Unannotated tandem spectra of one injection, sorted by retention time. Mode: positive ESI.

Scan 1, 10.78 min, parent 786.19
751.160 <1.000>
768.466 <0.642>
767.391 <0.589>
774.458 <0.334>
763.822 <0.313>
613.423 <0.274>
333.275 <0.256>
700.663 <0.249>
592.289 <0.235>
403.291 <0.230>
776.707 <0.216>
703.622 <0.198>
769.253 <0.183>
492.440 <0.182>
265.133 <0.180>
725.501 <0.174>
286.950 <0.161>
607.485 <0.159>
638.457 <0.158>
517.766 <0.148>
559.119 <0.147>
748.688 <0.142>
740.578 <0.139>
311.345 <0.136>
685.507 <0.135>
757.762 <0.131>
455.009 <0.128>
761.923 <0.124>

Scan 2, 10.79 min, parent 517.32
243.132 <1.000>
241.091 <0.790>
185.087 <0.644>
355.276 <0.496>
259.064 <0.314>
299.145 <0.309>
461.315 <0.255>
421.288 <0.233>
413.285 <0.146>
462.244 <0.139>
409.367 <0.127>
241.919 <0.123>
354.304 <0.122>
460.309 <0.092>
449.151 <0.078>
415.307 <0.071>
202.996 <0.069>
356.282 <0.068>
203.875 <0.053>
353.412 <0.045>
173.052 <0.041>
199.140 <0.035>
194.950 <0.035>
369.141 <0.033>
379.186 <0.030>
186.047 <0.017>

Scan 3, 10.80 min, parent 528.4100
513.352 <1.000>
371.318 <0.963>
472.306 <0.397>
498.328 <0.384>
514.375 <0.350>
372.285 <0.247>
512.344 <0.176>
499.317 <0.173>
356.263 <0.150>
198.165 <0.137>
473.396 <0.123>
331.226 <0.113>
329.205 <0.083>
315.306 <0.066>
355.254 <0.064>
357.237 <0.045>
343.240 <0.043>
341.192 <0.031>
332.342 <0.030>
316.277 <0.024>
457.411 <0.022>
342.311 <0.019>
330.097 <0.019>
199.151 <0.016>
181.986 <0.015>
455.432 <0.013>
283.150 <0.012>
484.428 <0.012>

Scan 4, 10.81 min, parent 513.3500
498.367 <1.000>
499.325 <0.358>
497.519 <0.321>
329.314 <0.132>
343.355 <0.107>
315.229 <0.077>
355.233 <0.075>
457.374 <0.062>
456.300 <0.047>
316.188 <0.045>
482.369 <0.039>
356.281 <0.039>
184.144 <0.034>
198.048 <0.034>
341.151 <0.031>
496.335 <0.031>
317.243 <0.029>
483.415 <0.023>
484.335 <0.021>
330.158 <0.020>
342.313 <0.018>
344.381 <0.018>
458.358 <0.017>
471.314 <0.015>
358.328 <0.015>
182.028 <0.014>
357.420 <0.012>
210.220 <0.012>

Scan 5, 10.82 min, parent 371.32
356.260 <1.000>
198.071 <0.178>
355.258 <0.162>
357.349 <0.161>
199.084 <0.020>
343.280 <0.015>
341.268 <0.012>

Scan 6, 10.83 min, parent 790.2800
610.495 <1.000>
517.296 <0.942>
611.553 <0.523>
333.232 <0.306>
609.473 <0.266>
334.215 <0.225>
335.263 <0.224>
592.537 <0.164>
515.323 <0.155>
336.369 <0.143>
754.477 <0.133>
593.553 <0.116>
331.235 <0.072>
518.501 <0.067>
753.786 <0.065>
259.192 <0.056>
772.264 <0.050>
332.397 <0.049>
755.476 <0.049>
591.577 <0.047>
337.287 <0.045>
519.531 <0.033>
536.493 <0.031>
257.265 <0.030>
241.258 <0.026>
500.379 <0.024>
773.362 <0.024>
243.305 <0.021>

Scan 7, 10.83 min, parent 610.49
592.557 <1.000>
518.607 <0.567>
517.759 <0.541>
591.719 <0.388>
335.373 <0.343>
593.408 <0.208>
333.302 <0.182>
241.229 <0.181>
257.187 <0.178>
526.564 <0.165>
336.366 <0.163>
499.735 <0.160>
527.848 <0.158>
519.556 <0.157>
446.460 <0.151>
334.304 <0.147>
536.401 <0.142>
240.106 <0.141>
331.319 <0.139>
242.075 <0.136>
500.603 <0.132>
199.022 <0.121>
259.234 <0.117>
392.375 <0.115>
332.215 <0.106>
337.350 <0.103>
501.497 <0.102>
574.659 <0.101>

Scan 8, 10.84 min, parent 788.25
609.574 <1.000>
333.229 <0.534>
608.682 <0.472>
335.244 <0.247>
591.494 <0.178>
753.469 <0.143>
334.244 <0.123>
331.229 <0.121>
752.615 <0.096>
607.714 <0.076>
241.282 <0.068>
517.572 <0.066>
590.701 <0.060>
499.544 <0.053>
771.328 <0.049>
516.921 <0.049>
257.284 <0.046>
770.489 <0.037>
717.486 <0.034>
735.385 <0.031>
535.415 <0.029>
351.090 <0.028>
239.191 <0.026>
497.384 <0.026>
495.416 <0.025>
243.275 <0.023>
401.381 <0.023>
337.234 <0.021>

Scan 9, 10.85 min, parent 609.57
591.610 <1.000>
517.565 <0.888>
333.220 <0.584>
241.212 <0.374>
499.494 <0.346>
335.361 <0.327>
331.345 <0.318>
590.771 <0.305>
393.171 <0.266>
535.440 <0.227>
259.160 <0.172>
567.501 <0.172>
243.161 <0.164>
516.756 <0.146>
365.390 <0.145>
473.452 <0.142>
511.651 <0.138>
363.274 <0.137>
539.458 <0.121>
525.481 <0.120>
383.364 <0.117>
485.408 <0.115>
349.328 <0.114>
573.359 <0.112>
351.166 <0.111>
329.270 <0.108>
433.385 <0.106>
347.361 <0.103>

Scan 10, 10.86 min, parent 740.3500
561.389 <1.000>
285.225 <0.580>
543.406 <0.191>
705.417 <0.161>
333.313 <0.154>
259.202 <0.069>
722.646 <0.028>
723.533 <0.027>
241.197 <0.026>
467.223 <0.022>
681.343 <0.021>
704.798 <0.021>
727.454 <0.019>
509.297 <0.017>
447.383 <0.017>
709.256 <0.015>
515.300 <0.014>
687.570 <0.013>
728.438 <0.013>
730.501 <0.012>
721.675 <0.012>
732.410 <0.011>
439.133 <0.011>

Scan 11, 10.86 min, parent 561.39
285.219 <1.000>
259.153 <0.594>
543.454 <0.504>
333.326 <0.497>
241.168 <0.371>
175.053 <0.102>
161.133 <0.095>
315.341 <0.082>
231.129 <0.081>
173.144 <0.046>
199.129 <0.040>
159.105 <0.036>
331.317 <0.035>
217.115 <0.028>
243.201 <0.027>
487.561 <0.022>
469.432 <0.021>
163.046 <0.017>
303.168 <0.016>
213.260 <0.016>
171.146 <0.015>
211.047 <0.015>
351.266 <0.015>
313.318 <0.014>
297.329 <0.013>
187.058 <0.012>
157.159 <0.012>
451.287 <0.012>

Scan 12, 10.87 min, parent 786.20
607.436 <1.000>
767.393 <0.737>
751.451 <0.426>
533.524 <0.304>
333.330 <0.272>
775.322 <0.230>
257.093 <0.222>
768.552 <0.205>
265.270 <0.178>
589.500 <0.173>
778.669 <0.145>
287.124 <0.137>
727.684 <0.137>
749.495 <0.137>
417.248 <0.135>
469.452 <0.128>
515.395 <0.124>
495.151 <0.114>
618.303 <0.113>
730.645 <0.098>
529.282 <0.096>
517.304 <0.095>
571.671 <0.093>
776.460 <0.091>
725.602 <0.090>
229.058 <0.086>
750.448 <0.085>
241.178 <0.083>

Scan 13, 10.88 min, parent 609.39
591.222 <1.000>
549.200 <0.292>
550.232 <0.132>
517.437 <0.113>
532.277 <0.093>
565.278 <0.083>
335.265 <0.076>
333.278 <0.072>
592.315 <0.063>
533.267 <0.061>
499.435 <0.051>
331.320 <0.047>
535.456 <0.041>
516.606 <0.037>
355.091 <0.037>
566.379 <0.034>
257.263 <0.031>
241.225 <0.030>
334.277 <0.027>
337.315 <0.026>
259.216 <0.026>
243.256 <0.020>
481.353 <0.019>
485.374 <0.019>
525.489 <0.018>
239.136 <0.017>
534.340 <0.017>
471.341 <0.016>

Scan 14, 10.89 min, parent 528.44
513.407 <1.000>
371.334 <0.932>
498.358 <0.396>
472.320 <0.368>
514.401 <0.313>
372.265 <0.248>
512.359 <0.178>
473.395 <0.153>
198.228 <0.136>
499.443 <0.132>
356.293 <0.131>
331.364 <0.093>
355.285 <0.064>
329.306 <0.052>
315.189 <0.047>
357.306 <0.040>
316.288 <0.039>
343.370 <0.038>
457.454 <0.036>
199.105 <0.023>
283.250 <0.019>
182.063 <0.018>
341.413 <0.017>
170.983 <0.013>
456.560 <0.012>
330.394 <0.012>
403.196 <0.011>

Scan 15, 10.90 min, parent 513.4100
498.350 <1.000>
499.418 <0.278>
497.339 <0.196>
329.228 <0.105>
355.266 <0.084>
482.291 <0.067>
316.290 <0.040>
357.242 <0.040>
330.204 <0.039>
496.651 <0.038>
184.104 <0.036>
457.309 <0.031>
344.349 <0.030>
315.322 <0.028>
513.403 <0.027>
198.140 <0.025>
341.252 <0.025>
342.248 <0.024>
483.362 <0.020>
456.524 <0.020>
484.344 <0.019>
317.359 <0.019>
224.036 <0.014>
356.370 <0.013>
358.366 <0.013>
458.284 <0.011>

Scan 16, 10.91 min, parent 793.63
517.332 <1.000>
518.341 <0.426>
519.325 <0.255>
515.383 <0.065>
613.508 <0.062>
520.335 <0.059>
612.643 <0.013>
611.509 <0.013>
595.532 <0.012>

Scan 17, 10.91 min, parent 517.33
243.116 <1.000>
241.070 <0.366>
184.998 <0.274>
203.054 <0.273>
355.345 <0.192>
356.279 <0.128>
409.276 <0.124>
461.467 <0.119>
201.035 <0.113>
244.037 <0.112>
406.470 <0.109>
287.255 <0.082>
446.111 <0.056>
500.484 <0.045>
244.854 <0.044>
259.200 <0.043>
260.196 <0.039>
201.998 <0.036>
396.925 <0.030>
172.971 <0.027>
421.478 <0.019>
363.148 <0.016>
186.005 <0.015>
241.982 <0.012>

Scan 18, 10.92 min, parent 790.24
610.456 <1.000>
517.373 <0.846>
609.462 <0.594>
333.292 <0.331>
335.319 <0.200>
334.242 <0.185>
592.482 <0.167>
515.308 <0.140>
754.531 <0.125>
336.300 <0.117>
591.400 <0.096>
753.486 <0.092>
331.163 <0.075>
611.533 <0.069>
771.156 <0.059>
772.412 <0.054>
608.843 <0.052>
518.490 <0.051>
241.167 <0.043>
243.235 <0.027>
257.149 <0.026>
337.214 <0.025>
536.454 <0.025>
495.364 <0.025>
260.249 <0.024>
239.276 <0.023>
259.129 <0.022>
500.394 <0.022>

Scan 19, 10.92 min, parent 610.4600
591.501 <1.000>
592.597 <0.978>
518.404 <0.819>
517.478 <0.628>
333.304 <0.389>
241.262 <0.368>
499.357 <0.327>
536.454 <0.268>
335.281 <0.263>
339.378 <0.260>
331.325 <0.238>
239.188 <0.206>
334.310 <0.198>
261.241 <0.190>
242.212 <0.175>
259.211 <0.172>
337.268 <0.160>
243.274 <0.150>
500.431 <0.146>
474.516 <0.142>
338.328 <0.137>
535.588 <0.137>
351.397 <0.133>
553.706 <0.122>
419.204 <0.113>
257.299 <0.112>
433.342 <0.109>
279.333 <0.107>

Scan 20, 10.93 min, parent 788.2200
609.551 <1.000>
608.450 <0.606>
333.208 <0.553>
335.349 <0.240>
334.253 <0.239>
331.266 <0.157>
607.466 <0.133>
591.556 <0.131>
753.436 <0.108>
752.499 <0.095>
590.577 <0.089>
516.626 <0.067>
517.471 <0.064>
241.252 <0.063>
332.358 <0.056>
259.201 <0.052>
257.122 <0.052>
770.305 <0.051>
771.269 <0.047>
243.256 <0.041>
751.765 <0.039>
769.419 <0.036>
255.143 <0.033>
498.574 <0.033>
239.080 <0.032>
337.257 <0.030>
459.485 <0.029>
535.412 <0.023>

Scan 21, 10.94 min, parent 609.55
591.440 <1.000>
517.435 <0.897>
333.384 <0.430>
516.530 <0.416>
590.395 <0.294>
499.448 <0.276>
335.379 <0.274>
257.268 <0.214>
331.333 <0.212>
241.266 <0.197>
255.180 <0.185>
480.299 <0.184>
277.295 <0.167>
258.991 <0.163>
497.565 <0.154>
539.462 <0.151>
534.725 <0.148>
351.220 <0.141>
401.407 <0.141>
433.362 <0.140>
337.395 <0.122>
424.159 <0.122>
240.175 <0.111>
297.277 <0.108>
481.509 <0.108>
535.513 <0.106>
484.311 <0.104>
511.519 <0.102>

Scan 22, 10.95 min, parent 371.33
356.275 <1.000>
198.080 <0.216>
357.272 <0.186>
355.204 <0.151>
199.022 <0.023>
343.256 <0.017>
315.246 <0.011>

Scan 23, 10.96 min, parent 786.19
607.449 <1.000>
333.321 <0.779>
751.412 <0.145>
589.625 <0.143>
515.483 <0.129>
331.304 <0.116>
497.398 <0.071>
241.265 <0.070>
335.286 <0.064>
239.273 <0.049>
769.343 <0.048>
259.218 <0.044>
257.248 <0.043>
487.393 <0.031>
715.552 <0.028>
533.546 <0.025>
537.471 <0.021>
253.151 <0.021>
479.406 <0.021>
373.049 <0.020>
243.244 <0.019>
467.126 <0.018>
768.461 <0.018>
495.273 <0.017>
613.626 <0.017>
255.187 <0.017>
733.497 <0.015>
417.444 <0.015>

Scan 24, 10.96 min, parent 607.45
515.518 <1.000>
293.241 <0.436>
419.398 <0.426>
547.611 <0.387>
589.427 <0.325>
391.220 <0.292>
215.105 <0.292>
213.233 <0.267>
523.812 <0.259>
491.546 <0.255>
473.572 <0.244>
539.477 <0.218>
371.446 <0.199>
481.454 <0.177>
509.206 <0.149>
307.301 <0.146>
507.334 <0.137>
281.339 <0.127>
469.267 <0.122>
250.893 <0.099>
227.116 <0.098>
359.291 <0.098>
333.407 <0.090>
239.097 <0.090>
445.342 <0.080>
331.374 <0.071>
335.325 <0.070>
497.338 <0.067>

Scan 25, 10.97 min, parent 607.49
589.407 <1.000>
515.410 <0.504>
333.243 <0.423>
497.392 <0.220>
335.315 <0.197>
241.207 <0.165>
331.347 <0.153>
533.495 <0.152>
257.153 <0.134>
259.290 <0.118>
239.194 <0.113>
571.299 <0.111>
551.442 <0.085>
243.221 <0.071>
255.210 <0.070>
590.557 <0.063>
413.323 <0.059>
579.320 <0.058>
401.370 <0.057>
537.463 <0.053>
419.434 <0.052>
329.308 <0.051>
237.210 <0.048>
347.301 <0.046>
487.346 <0.046>
417.370 <0.045>
213.053 <0.045>
405.345 <0.045>

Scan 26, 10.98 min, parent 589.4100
515.495 <1.000>
497.409 <0.730>
533.443 <0.427>
571.373 <0.419>
469.500 <0.180>
357.429 <0.138>
333.300 <0.130>
307.349 <0.108>
553.408 <0.094>
239.222 <0.093>
335.388 <0.089>
516.438 <0.080>
484.935 <0.079>
331.254 <0.077>
371.363 <0.076>
207.211 <0.075>
479.580 <0.074>
397.061 <0.073>
431.330 <0.072>
377.089 <0.072>
279.266 <0.069>
534.593 <0.068>
413.211 <0.066>
487.731 <0.066>
423.370 <0.064>
453.409 <0.063>
505.243 <0.061>
319.146 <0.060>

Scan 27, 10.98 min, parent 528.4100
371.309 <1.000>
513.385 <1.000>
498.366 <0.405>
472.352 <0.397>
514.363 <0.375>
512.481 <0.246>
372.296 <0.245>
499.340 <0.174>
198.148 <0.152>
331.256 <0.141>
356.324 <0.137>
473.335 <0.124>
343.306 <0.074>
315.192 <0.061>
355.290 <0.060>
329.187 <0.047>
357.395 <0.042>
316.236 <0.042>
457.398 <0.035>
283.153 <0.032>
332.352 <0.024>
497.726 <0.020>
199.183 <0.019>
182.096 <0.019>
341.286 <0.019>
456.144 <0.016>
330.253 <0.015>
511.231 <0.015>

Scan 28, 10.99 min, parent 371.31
356.272 <1.000>
357.347 <0.221>
198.124 <0.139>
355.185 <0.133>
341.285 <0.098>
214.214 <0.044>
315.250 <0.031>
199.147 <0.025>
342.222 <0.022>
172.115 <0.020>
343.332 <0.019>
174.150 <0.016>
215.096 <0.015>
131.119 <0.012>
158.033 <0.012>
182.190 <0.011>

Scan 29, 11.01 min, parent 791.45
517.307 <1.000>
611.472 <0.357>
518.300 <0.223>
515.317 <0.149>
335.309 <0.078>
593.466 <0.073>
612.530 <0.069>
755.427 <0.058>
333.317 <0.048>
334.314 <0.034>
610.431 <0.031>
337.326 <0.026>
609.544 <0.024>
519.445 <0.021>
336.287 <0.019>
773.284 <0.018>
594.577 <0.014>
243.263 <0.012>
592.391 <0.011>

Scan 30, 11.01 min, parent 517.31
242.903 <1.000>
355.096 <0.704>
241.047 <0.625>
409.318 <0.425>
185.086 <0.380>
203.145 <0.311>
421.227 <0.241>
325.374 <0.198>
363.197 <0.169>
500.157 <0.153>
200.856 <0.145>
197.249 <0.139>
315.270 <0.128>
442.917 <0.114>
366.157 <0.113>
393.381 <0.110>
217.026 <0.108>
461.364 <0.108>
205.200 <0.098>
427.130 <0.095>
376.359 <0.093>
460.705 <0.090>
263.171 <0.087>
373.240 <0.084>
378.314 <0.077>
429.732 <0.077>
406.112 <0.071>
259.291 <0.071>

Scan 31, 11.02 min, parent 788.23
608.488 <1.000>
333.306 <0.738>
609.544 <0.682>
334.254 <0.417>
607.482 <0.329>
335.353 <0.210>
752.469 <0.179>
590.503 <0.162>
331.249 <0.128>
591.503 <0.114>
332.239 <0.109>
753.431 <0.085>
516.465 <0.080>
770.177 <0.080>
751.490 <0.060>
517.568 <0.055>
259.312 <0.055>
589.472 <0.046>
336.341 <0.040>
238.979 <0.040>
485.552 <0.036>
498.486 <0.034>
734.604 <0.032>
771.452 <0.032>
499.410 <0.030>
401.415 <0.030>
329.127 <0.028>
495.484 <0.028>

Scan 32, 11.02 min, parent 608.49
590.466 <1.000>
333.257 <0.485>
589.521 <0.465>
516.571 <0.439>
515.300 <0.399>
335.389 <0.389>
329.304 <0.233>
534.211 <0.229>
385.401 <0.217>
497.464 <0.216>
591.559 <0.210>
237.186 <0.205>
336.354 <0.204>
347.385 <0.177>
388.333 <0.176>
334.152 <0.174>
331.377 <0.172>
257.074 <0.170>
267.130 <0.169>
498.486 <0.169>
244.113 <0.154>
241.072 <0.154>
239.265 <0.154>
255.250 <0.146>
456.425 <0.143>
187.081 <0.141>
258.260 <0.140>
513.729 <0.134>

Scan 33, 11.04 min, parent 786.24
607.445 <1.000>
333.235 <0.667>
751.448 <0.166>
331.177 <0.156>
589.522 <0.122>
335.335 <0.096>
515.495 <0.083>
769.241 <0.073>
241.172 <0.056>
497.409 <0.053>
495.404 <0.035>
257.266 <0.032>
523.545 <0.024>
259.270 <0.024>
239.213 <0.022>
415.405 <0.019>
519.409 <0.018>
429.471 <0.017>
733.537 <0.017>
337.188 <0.015>
319.176 <0.015>
491.510 <0.015>
413.438 <0.015>
315.212 <0.014>
579.342 <0.014>
445.364 <0.014>
379.363 <0.014>
505.138 <0.014>

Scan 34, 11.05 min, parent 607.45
589.553 <1.000>
515.418 <0.852>
333.310 <0.348>
497.420 <0.286>
335.368 <0.281>
241.301 <0.209>
331.363 <0.199>
533.436 <0.169>
257.299 <0.162>
505.306 <0.142>
491.597 <0.140>
483.313 <0.122>
523.583 <0.114>
433.412 <0.103>
237.288 <0.102>
551.529 <0.101>
531.125 <0.099>
579.520 <0.098>
485.216 <0.096>
499.346 <0.095>
368.937 <0.094>
405.432 <0.089>
486.536 <0.089>
259.275 <0.088>
323.331 <0.088>
239.219 <0.087>
371.391 <0.087>
255.178 <0.086>

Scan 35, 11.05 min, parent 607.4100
589.419 <1.000>
515.404 <0.532>
333.211 <0.524>
497.354 <0.265>
533.414 <0.205>
331.343 <0.202>
335.299 <0.200>
257.271 <0.168>
241.247 <0.140>
239.176 <0.135>
259.257 <0.120>
255.273 <0.101>
243.246 <0.083>
590.517 <0.080>
551.485 <0.074>
571.297 <0.072>
523.460 <0.072>
469.391 <0.060>
445.307 <0.060>
487.449 <0.058>
215.192 <0.058>
413.326 <0.057>
417.411 <0.057>
565.626 <0.056>
405.326 <0.054>
375.366 <0.054>
321.252 <0.052>
479.357 <0.052>

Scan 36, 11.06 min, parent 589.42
515.480 <1.000>
497.478 <0.949>
533.454 <0.650>
571.468 <0.601>
479.550 <0.247>
239.208 <0.187>
570.853 <0.180>
361.348 <0.145>
315.269 <0.140>
257.197 <0.131>
311.274 <0.130>
319.230 <0.115>
265.331 <0.114>
333.387 <0.114>
401.345 <0.114>
561.451 <0.112>
377.296 <0.107>
363.382 <0.106>
505.347 <0.104>
261.247 <0.100>
275.130 <0.097>
449.303 <0.095>
349.349 <0.094>
415.373 <0.094>
441.322 <0.091>
209.202 <0.086>
329.336 <0.075>
331.037 <0.075>

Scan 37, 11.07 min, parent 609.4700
591.397 <1.000>
590.558 <0.493>
517.510 <0.238>
549.224 <0.215>
335.326 <0.205>
516.487 <0.192>
333.256 <0.191>
592.454 <0.165>
334.272 <0.132>
331.319 <0.102>
499.367 <0.099>
535.475 <0.096>
239.067 <0.088>
259.253 <0.081>
257.272 <0.078>
534.448 <0.072>
336.341 <0.071>
565.190 <0.071>
241.122 <0.070>
337.387 <0.062>
332.232 <0.060>
243.208 <0.060>
550.217 <0.056>
355.171 <0.050>
532.204 <0.050>
518.396 <0.045>
533.269 <0.044>
242.243 <0.041>

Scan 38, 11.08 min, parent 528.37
513.394 <1.000>
371.271 <0.961>
498.335 <0.397>
472.300 <0.369>
514.331 <0.305>
372.308 <0.254>
512.547 <0.241>
198.075 <0.147>
356.267 <0.145>
473.452 <0.144>
499.411 <0.142>
331.255 <0.115>
343.032 <0.074>
315.252 <0.061>
329.281 <0.053>
357.351 <0.049>
355.305 <0.047>
316.244 <0.044>
283.122 <0.039>
332.294 <0.035>
457.210 <0.032>
341.338 <0.027>
510.327 <0.022>
170.055 <0.020>
330.306 <0.019>
199.088 <0.018>
403.112 <0.015>
182.094 <0.013>

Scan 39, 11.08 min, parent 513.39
498.350 <1.000>
499.415 <0.396>
497.319 <0.248>
355.234 <0.116>
329.180 <0.112>
343.311 <0.106>
482.263 <0.056>
357.283 <0.055>
457.299 <0.054>
315.387 <0.051>
341.188 <0.048>
356.268 <0.045>
456.239 <0.045>
198.145 <0.042>
316.288 <0.040>
496.457 <0.035>
184.129 <0.032>
330.259 <0.028>
484.408 <0.024>
470.320 <0.024>
458.499 <0.021>
340.204 <0.020>
344.279 <0.020>
483.342 <0.019>
342.274 <0.015>
181.937 <0.014>
299.172 <0.014>
313.090 <0.011>

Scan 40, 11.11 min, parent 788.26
608.499 <1.000>
333.284 <0.621>
607.506 <0.409>
334.347 <0.326>
752.448 <0.207>
590.604 <0.165>
331.296 <0.125>
332.250 <0.083>
516.438 <0.081>
770.320 <0.069>
335.343 <0.062>
589.554 <0.055>
515.398 <0.051>
751.342 <0.049>
241.152 <0.045>
336.254 <0.041>
609.510 <0.038>
498.506 <0.035>
496.314 <0.031>
259.259 <0.030>
239.246 <0.029>
258.289 <0.029>
255.115 <0.027>
734.503 <0.024>
257.249 <0.023>
242.229 <0.022>
769.309 <0.020>
534.526 <0.019>

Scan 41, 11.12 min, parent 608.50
590.502 <1.000>
333.268 <0.873>
589.399 <0.846>
534.612 <0.498>
516.486 <0.469>
498.491 <0.467>
515.530 <0.456>
566.424 <0.338>
334.274 <0.308>
331.264 <0.297>
256.279 <0.295>
591.529 <0.276>
359.235 <0.264>
257.140 <0.258>
431.066 <0.233>
255.156 <0.225>
213.158 <0.224>
259.115 <0.223>
239.055 <0.222>
321.190 <0.216>
332.274 <0.207>
533.600 <0.206>
374.358 <0.198>
258.157 <0.196>
335.232 <0.195>
330.303 <0.184>
497.426 <0.174>
512.694 <0.171>

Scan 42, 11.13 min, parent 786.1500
607.469 <1.000>
333.214 <0.772>
751.434 <0.192>
589.420 <0.189>
331.260 <0.179>
515.496 <0.114>
335.220 <0.111>
241.167 <0.069>
769.261 <0.062>
497.478 <0.053>
259.217 <0.044>
257.189 <0.042>
495.303 <0.035>
255.212 <0.033>
733.597 <0.029>
391.326 <0.023>
401.333 <0.022>
243.260 <0.020>
239.074 <0.020>
533.520 <0.020>
537.221 <0.020>
445.242 <0.019>
487.576 <0.018>
253.244 <0.018>
329.290 <0.016>
403.329 <0.015>
499.382 <0.014>
477.398 <0.014>

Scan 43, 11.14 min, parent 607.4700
589.512 <1.000>
515.481 <0.948>
333.295 <0.469>
239.153 <0.299>
331.236 <0.296>
533.447 <0.294>
497.343 <0.283>
259.269 <0.280>
257.132 <0.254>
335.278 <0.248>
241.165 <0.231>
387.303 <0.209>
403.409 <0.202>
255.200 <0.192>
351.395 <0.173>
579.488 <0.172>
275.302 <0.160>
565.568 <0.148>
173.044 <0.121>
213.224 <0.117>
251.235 <0.116>
445.488 <0.116>
273.215 <0.115>
227.272 <0.115>
211.090 <0.113>
237.173 <0.105>
233.086 <0.102>
389.377 <0.101>

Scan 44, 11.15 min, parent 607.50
589.425 <1.000>
333.259 <0.521>
515.430 <0.485>
497.416 <0.219>
331.210 <0.217>
335.371 <0.209>
533.417 <0.169>
257.240 <0.167>
241.170 <0.139>
590.532 <0.126>
255.211 <0.110>
259.234 <0.105>
516.508 <0.096>
239.172 <0.081>
579.482 <0.069>
523.353 <0.064>
537.333 <0.060>
215.259 <0.058>
419.320 <0.058>
571.170 <0.052>
405.372 <0.052>
213.200 <0.050>
243.272 <0.050>
237.224 <0.049>
279.210 <0.048>
483.376 <0.048>
417.442 <0.047>
377.401 <0.046>

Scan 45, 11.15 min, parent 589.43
497.489 <1.000>
515.488 <0.906>
533.571 <0.570>
571.515 <0.232>
373.223 <0.178>
516.528 <0.177>
347.263 <0.163>
505.467 <0.163>
498.496 <0.153>
275.257 <0.129>
315.248 <0.113>
361.393 <0.100>
417.444 <0.099>
413.358 <0.097>
419.416 <0.096>
331.346 <0.095>
345.180 <0.095>
335.305 <0.091>
487.399 <0.088>
415.344 <0.086>
399.326 <0.086>
547.485 <0.084>
223.149 <0.081>
469.444 <0.080>
489.497 <0.078>
572.779 <0.077>
243.208 <0.069>
379.378 <0.067>

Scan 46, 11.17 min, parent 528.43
513.369 <1.000>
371.302 <0.907>
472.344 <0.408>
498.297 <0.378>
514.400 <0.323>
372.261 <0.217>
512.340 <0.176>
528.423 <0.166>
499.415 <0.150>
473.427 <0.146>
356.244 <0.135>
331.257 <0.130>
198.175 <0.127>
355.275 <0.082>
343.162 <0.082>
283.214 <0.074>
315.180 <0.065>
329.266 <0.063>
357.312 <0.045>
316.196 <0.030>
457.401 <0.030>
341.220 <0.028>
403.269 <0.021>
510.332 <0.021>
332.294 <0.021>
199.202 <0.019>
228.891 <0.019>
328.352 <0.018>

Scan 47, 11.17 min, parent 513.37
498.345 <1.000>
499.366 <0.297>
497.319 <0.201>
329.231 <0.117>
343.199 <0.088>
355.278 <0.074>
341.354 <0.058>
457.317 <0.056>
456.293 <0.052>
496.591 <0.050>
330.340 <0.036>
184.199 <0.033>
482.200 <0.032>
315.267 <0.029>
342.217 <0.028>
316.375 <0.028>
344.308 <0.027>
182.008 <0.025>
484.409 <0.025>
495.375 <0.023>
471.382 <0.022>
357.250 <0.021>
458.298 <0.019>
198.082 <0.019>
356.225 <0.017>
483.502 <0.017>
210.149 <0.016>
171.034 <0.015>

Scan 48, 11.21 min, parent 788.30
608.465 <1.000>
333.325 <0.587>
334.271 <0.353>
607.567 <0.305>
752.415 <0.198>
590.464 <0.146>
331.262 <0.108>
516.502 <0.096>
335.222 <0.096>
332.241 <0.065>
609.456 <0.064>
498.509 <0.054>
241.221 <0.052>
515.502 <0.043>
336.292 <0.042>
770.385 <0.041>
257.187 <0.037>
751.626 <0.033>
589.441 <0.030>
495.353 <0.030>
716.323 <0.029>
259.175 <0.028>
497.372 <0.024>
242.174 <0.022>
258.290 <0.022>
255.293 <0.021>
734.575 <0.021>
432.267 <0.019>

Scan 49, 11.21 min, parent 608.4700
516.525 <1.000>
590.635 <0.967>
333.356 <0.444>
498.496 <0.290>
334.283 <0.283>
515.480 <0.282>
589.667 <0.256>
534.443 <0.242>
241.225 <0.195>
309.290 <0.176>
259.253 <0.172>
255.102 <0.162>
332.343 <0.146>
366.411 <0.146>
349.387 <0.137>
331.008 <0.124>
533.582 <0.121>
537.391 <0.120>
322.355 <0.117>
511.500 <0.117>
336.284 <0.109>
258.225 <0.105>
505.559 <0.105>
432.305 <0.103>
497.562 <0.103>
211.078 <0.100>
580.648 <0.100>
362.397 <0.099>

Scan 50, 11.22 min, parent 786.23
607.429 <1.000>
333.230 <0.804>
331.221 <0.192>
751.423 <0.177>
589.503 <0.138>
515.489 <0.098>
335.298 <0.086>
241.195 <0.069>
769.237 <0.061>
497.459 <0.057>
239.169 <0.057>
257.210 <0.051>
259.166 <0.040>
733.518 <0.031>
495.335 <0.029>
537.456 <0.028>
533.388 <0.027>
329.218 <0.024>
403.332 <0.023>
391.269 <0.020>
523.513 <0.020>
255.196 <0.019>
467.463 <0.017>
483.382 <0.017>
419.320 <0.016>
579.565 <0.015>
237.218 <0.015>
565.512 <0.014>

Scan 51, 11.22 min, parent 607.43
515.569 <1.000>
589.512 <0.981>
333.287 <0.734>
497.471 <0.388>
257.202 <0.345>
533.636 <0.240>
239.114 <0.227>
241.277 <0.219>
213.203 <0.210>
265.275 <0.204>
349.305 <0.198>
335.246 <0.181>
571.677 <0.174>
329.303 <0.151>
305.180 <0.143>
419.393 <0.136>
435.487 <0.123>
363.299 <0.122>
295.248 <0.120>
227.283 <0.119>
279.076 <0.118>
487.512 <0.117>
445.506 <0.115>
551.472 <0.107>
417.295 <0.105>
289.238 <0.104>
393.248 <0.103>
243.124 <0.099>

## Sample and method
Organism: Pelagomonas sp.
MS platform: LTQ XL
Preparation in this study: Total lipid extracts of phytoplankton cultures analysed by LC-MS on an LTQ XL in positive ion mode.
Study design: Total lipid extracts of five marine eukaryotic phytoplankton cultures were profiled by intact polar lipid mass spectrometry in positive mode. The design compares lipid profiles across different phytoplankton species, with one Pelagomonas culture grown without iron.
Run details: method: LTQ XL, positive mode; medium: iron-free medium; strain: CCMP1756; extract: total lipid extract
Title: Eukaryotic marine phytoplankton cultures total lipid extracts positive mode
Keywords: intact polar lipids, eukaryotic marine phytoplankton, phytoplankton cultures, lipids
